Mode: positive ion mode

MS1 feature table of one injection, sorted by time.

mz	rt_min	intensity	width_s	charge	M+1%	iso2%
128.954	0.09	4.1e1	8	-	-	-
143.961	0.12	2.2e1	8	-	-	-
145.930	0.13	2.5e1	3	-	-	-
186.955	0.13	2.5e1	5	-	-	-
155.003	0.14	1.1e1	5	-	-	-
118.943	0.15	1.3e1	6	-	-	-
117.934	0.16	2.8e1	7	-	-	-
135.945	0.17	1.3e1	7	-	-	-
146.935	0.19	9.1e0	5	-	-	-
107.955	0.21	1.1e1	4	-	-	-
139.961	0.22	9.1e0	4	-	-	-
128.949	0.23	3.6e1	4	-	-	-
145.930	0.24	3.3e1	8	-	-	-
117.938	0.24	2.6e1	6	-	-	-
100.937	0.24	9.7e0	5	-	-	-
118.941	0.25	1.3e1	3	-	-	-
130.962	0.26	2.9e1	3	-	-	-
186.956	0.27	2.3e1	9	-	-	-
117.937	0.30	2.6e1	5	-	-	-
142.961	0.30	1.4e1	4	-	-	-
112.961	0.30	9.1e0	6	-	-	-
107.951	0.30	8.8e0	4	-	-	-
118.944	0.30	1.3e1	7	-	-	-
139.964	0.30	1.1e1	3	-	-	-
128.952	0.31	3.3e1	5	-	-	-
158.002	0.34	9.6e0	4	-	-	-
128.951	0.37	3.3e1	19	-	-	-
186.955	0.40	2.9e1	11	-	-	-
130.968	0.41	3.9e1	8	-	-	-
111.026	0.44	1.1e1	6	-	-	-
140.992	0.45	1.0e1	4	-	-	-
158.005	0.47	1.1e1	12	-	-	-
100.932	0.49	1.0e1	5	-	-	-
145.934	0.50	3.4e1	6	-	-	-
154.996	0.51	1.4e1	7	-	-	-
112.957	0.52	9.9e0	6	-	-	-
143.960	0.53	1.8e1	5	-	-	-
142.971	0.53	1.5e1	4	-	-	-
117.936	0.54	2.7e1	10	-	-	-
113.964	0.56	5.1e1	19	-	-	-
135.945	0.56	1.1e1	3	-	-	-
130.967	0.57	3.2e1	10	-	-	-
107.950	0.57	9.1e0	5	-	-	-
145.965	0.57	8.9e0	3	-	-	-
145.929	0.58	1.8e1	4	-	-	-
156.963	0.58	8.1e0	4	-	-	-
114.967	0.59	1.1e1	3	-	-	-
145.936	0.62	3.2e1	8	-	-	-
107.955	0.65	8.1e0	5	-	-	-
146.166	0.68	6.6e1	4	-	-	-
452.900	0.70	6.0e1	3	-	-	-
755.855	0.70	5.5e1	2	-	-	-
100.026	0.70	5.5e1	4	-	-	-
613.875	0.70	4.9e1	3	-	-	-
754.854	0.70	4.6e1	2	-	-	-
123.042	0.70	4.2e1	4	-	-	-
105.006	0.70	3.6e1	4	-	-	-
726.862	0.70	3.5e1	2	-	-	-
116.988	0.70	3.5e1	4	-	-	-
785.820	0.70	2.7e1	4	-	-	-
899.803	0.70	2.4e1	4	-	-	-
127.024	0.70	2.2e1	3	-	-	-
110.308	0.70	1.2e1	2	-	-	-
112.969	0.71	6.4e1	4	-	-	-
611.893	0.71	5.4e1	3	-	-	-
441.880	0.71	5.1e1	3	-	-	-
170.069	0.71	3.8e1	4	-	-	-
870.816	0.71	3.7e1	4	-	-	-
110.263	0.71	3.5e1	3	-	-	-
556.861	0.71	3.3e1	4	-	-	-
301.900	0.71	3.2e1	4	-	-	-
117.950	0.71	2.8e1	3	-	-	-
186.961	0.71	2.4e1	5	-	-	-
245.018	0.71	2.2e1	3	-	-	-
536.886	0.71	2.0e1	3	-	-	-
470.906	0.71	2.0e1	4	-	-	-
675.817	0.71	1.8e1	3	-	-	-
156.015	0.71	1.8e1	3	-	-	-
233.914	0.71	1.2e1	3	-	-	-
760.810	0.71	9.2e0	4	-	-	-
102.025	0.71	8.1e0	4	-	-	-
296.942	0.72	6.5e1	4	-	-	-
214.918	0.72	6.0e1	4	-	-	-
568.829	0.72	1.3e1	3	-	-	-
226.989	0.73	4.3e1	3	-	-	-
133.001	0.73	3.7e1	4	-	-	-
106.951	0.77	5.9e1	3	-	-	-
830.653	0.80	4.8e1	4	-	-	-
180.900	0.82	4.9e1	3	-	-	-
152.032	0.83	3.0e1	3	-	-	-
131.055	0.84	6.6e1	4	-	-	-
291.131	0.85	6.2e1	3	-	-	-
120.065	0.85	5.6e1	3	-	-	-
820.862	0.85	1.2e1	5	-	-	-
295.116	0.85	4.7e1	3	-	-	-
176.103	0.86	2.6e1	3	-	-	-
127.039	0.87	4.9e1	2	-	-	-
457.112	0.90	5.5e1	2	-	-	-
149.065	0.93	1.8e1	3	-	-	-
652.227	0.94	6.1e1	3	-	-	-
